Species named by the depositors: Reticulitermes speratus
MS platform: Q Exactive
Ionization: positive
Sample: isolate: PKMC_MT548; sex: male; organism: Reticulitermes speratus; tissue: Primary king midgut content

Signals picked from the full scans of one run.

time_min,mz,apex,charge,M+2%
41.49,372.8830,3.7e4,-,-
41.49,682.5980,3.3e4,-,-
41.49,536.5767,2.7e4,-,-
41.49,224.9562,2.1e4,-,-
41.49,229.2356,2.1e4,-,-
41.54,360.9905,8.0e4,-,-
41.54,533.8426,3.0e4,-,-
41.54,274.9385,2.2e4,-,-
41.57,304.2337,3.6e4,-,-
41.65,285.9690,4.4e4,-,-
41.68,828.5161,2.3e4,-,-
41.68,696.5926,2.1e4,-,-
41.71,446.2913,2.8e4,-,-
41.74,411.2507,2.1e4,-,-
41.77,350.0602,2.2e4,-,-
41.79,628.3747,2.6e4,-,-
41.82,647.5599,5.1e4,1,-
41.82,372.1013,2.3e4,-,-
41.87,291.2319,2.3e4,-,-
41.91,626.6085,6.3e4,-,-
41.91,647.5358,3.9e4,-,-
41.91,304.1934,3.3e4,-,-
41.91,631.5640,2.7e4,-,-
41.91,586.5404,2.2e4,-,-
41.91,533.8424,2.2e4,-,-
41.97,669.6222,3.3e4,-,-
41.97,689.5486,2.4e4,-,-
41.97,817.4001,2.3e4,-,-
41.99,318.9075,4.6e4,-,-
41.99,668.6193,4.3e4,-,-
42.03,304.2662,6.3e4,-,-
42.08,433.2144,2.8e4,-,-
42.08,659.5136,2.3e4,-,-
42.11,650.6447,3.7e4,-,-
42.11,304.2716,2.6e4,-,-
42.11,676.2981,2.4e4,-,-
42.13,712.6817,2.8e4,-,-
42.13,713.6844,2.4e4,-,-
42.16,304.2337,4.5e4,-,-
42.16,338.8422,2.6e4,-,-
